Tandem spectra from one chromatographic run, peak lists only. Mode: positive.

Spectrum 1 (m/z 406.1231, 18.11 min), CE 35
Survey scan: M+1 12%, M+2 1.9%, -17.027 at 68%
top, 50-100%: m/z 388.850
mid, 4-15%: m/z 248.855 352.751 370.775 387.968

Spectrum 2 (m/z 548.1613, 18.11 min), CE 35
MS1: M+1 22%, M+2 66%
top, 50-100%: m/z 395.026 513.108
high, 15-50%: m/z 377.102 494.969 512.425 530.575
mid, 4-15%: m/z 265.140 282.830 459.067 529.410

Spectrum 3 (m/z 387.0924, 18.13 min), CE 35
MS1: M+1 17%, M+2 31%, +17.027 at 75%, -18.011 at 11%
top, 50-100%: m/z 248.869 350.802 368.887
high, 15-50%: m/z 230.835 368.142
mid, 4-15%: m/z 127.080 145.072 248.025 333.045 350.022 377.773

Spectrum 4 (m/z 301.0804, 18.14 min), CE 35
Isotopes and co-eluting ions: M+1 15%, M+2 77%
top, 50-100%: m/z 163.041 165.145
high, 15-50%: m/z 193.235
mid, 4-15%: m/z 250.167 283.140

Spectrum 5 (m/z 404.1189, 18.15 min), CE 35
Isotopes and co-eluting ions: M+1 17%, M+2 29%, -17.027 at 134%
top, 50-100%: m/z 386.789
high, 15-50%: m/z 386.136
mid, 4-15%: m/z 248.863 350.982 357.929 368.932

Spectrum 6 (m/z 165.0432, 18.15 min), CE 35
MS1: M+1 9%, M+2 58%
top, 50-100%: m/z 145.033 147.001
high, 15-50%: m/z 137.121
mid, 4-15%: m/z 117.123

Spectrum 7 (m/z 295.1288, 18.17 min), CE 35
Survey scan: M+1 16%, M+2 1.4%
top, 50-100%: m/z 166.091
high, 15-50%: m/z 120.126
mid, 4-15%: m/z 167.196 237.999 278.113

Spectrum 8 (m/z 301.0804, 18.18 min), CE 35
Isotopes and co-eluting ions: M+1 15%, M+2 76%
top, 50-100%: m/z 163.036 165.068
high, 15-50%: m/z 193.210
mid, 4-15%: m/z 250.196 283.098

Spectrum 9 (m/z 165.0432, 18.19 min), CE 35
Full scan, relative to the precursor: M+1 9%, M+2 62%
top, 50-100%: m/z 145.038 147.071
high, 15-50%: m/z 137.090
mid, 4-15%: m/z 117.131

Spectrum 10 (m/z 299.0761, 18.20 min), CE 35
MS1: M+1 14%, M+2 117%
top, 50-100%: m/z 163.080
mid, 4-15%: m/z 253.153 281.000

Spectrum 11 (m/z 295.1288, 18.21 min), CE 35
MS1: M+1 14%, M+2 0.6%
top, 50-100%: m/z 166.114
high, 15-50%: m/z 120.098
mid, 4-15%: m/z 167.185 238.054 278.117

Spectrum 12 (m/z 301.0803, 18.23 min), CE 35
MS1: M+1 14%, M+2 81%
top, 50-100%: m/z 163.052 165.072
high, 15-50%: m/z 215.160 283.132
mid, 4-15%: m/z 241.072 250.236 260.311

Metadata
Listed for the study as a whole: Physcomitrium patens, blank sample
Instrument: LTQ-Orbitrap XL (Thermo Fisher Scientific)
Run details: tissue: gametophore; organism: Physcomitrium patens; treatment: 18O treatment
Data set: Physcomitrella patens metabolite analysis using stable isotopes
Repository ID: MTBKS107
